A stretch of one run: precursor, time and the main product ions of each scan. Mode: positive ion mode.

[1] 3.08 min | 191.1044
(92.0463, 6)
(105.9632, 14)
(116.9665, 8)
(131.9699, 6)
(139.9824, 15)
(140.0300, 21)
(150.0144, 13)
(167.9765, 30)
(168.0255, 19)
(191.1046, 100)

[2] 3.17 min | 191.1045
(105.9629, 6)
(116.9663, 4)
(139.9825, 11)
(140.0297, 12)
(149.0401, 4)
(167.9649, 4)
(167.9776, 16)
(168.0249, 13)
(191.1044, 100)

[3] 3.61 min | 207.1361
(120.9013, 4)
(149.1327, 5)
(151.0752, 5)
(165.1134, 11)
(165.1282, 10)
(207.1362, 100)

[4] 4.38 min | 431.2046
(90.9768, 9)
(133.0650, 29)
(151.0756, 2)
(158.9638, 7)
(226.9519, 4)
(256.9006, 1)
(309.6706, 2)
(365.2514, 3)
(399.1786, 13)
(431.2044, 100)

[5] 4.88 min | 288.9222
(90.9767, 100)
(109.1009, 1)
(220.9348, 35)
(220.9566, 2)
(236.7411, 2)
(242.9059, 2)

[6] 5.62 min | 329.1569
(98.9842, 5)
(121.0285, 94)
(235.1148, 20)
(329.1570, 100)

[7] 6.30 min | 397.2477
(81.0701, 2)
(111.1169, 17)
(119.0853, 2)
(137.0591, 3)
(147.1173, 2)
(167.0703, 2)
(175.0156, 82)
(231.0784, 100)
(249.0883, 3)
(287.1408, 16)

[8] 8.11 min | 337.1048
(80.9480, 6)
(95.0854, 9)
(109.1013, 5)
(119.0855, 11)
(121.1011, 11)
(123.1167, 7)
(145.1011, 8)
(157.1013, 6)
(171.1166, 6)
(337.1050, 100)

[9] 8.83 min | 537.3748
(151.9928, 2)
(244.1359, 2)
(281.2950, 4)
(282.2794, 10)
(487.3922, 2)
(489.4091, 16)
(519.3624, 16)
(537.3745, 100)

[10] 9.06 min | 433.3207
(81.0700, 67)
(95.0856, 100)
(107.0856, 100)
(119.0857, 92)
(121.1013, 95)
(131.0856, 82)
(133.1014, 84)
(145.1011, 89)
(157.1018, 68)
(205.1589, 99)

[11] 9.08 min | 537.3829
(197.0810, 10)
(264.7947, 2)
(281.2950, 2)
(282.2798, 8)
(469.3294, 2)
(489.4082, 11)
(495.3005, 8)
(496.3034, 100)
(519.3637, 9)
(537.3751, 51)

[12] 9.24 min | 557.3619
(77.1013, 3)
(90.9766, 7)
(187.0368, 100)
(216.9242, 5)
(226.9524, 5)
(393.2669, 8)
(393.3133, 81)
(557.3600, 76)

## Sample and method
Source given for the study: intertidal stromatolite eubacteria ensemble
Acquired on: Q Exactive
Preparation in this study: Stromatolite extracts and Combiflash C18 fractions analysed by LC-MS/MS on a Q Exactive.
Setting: intertidal pool
Project: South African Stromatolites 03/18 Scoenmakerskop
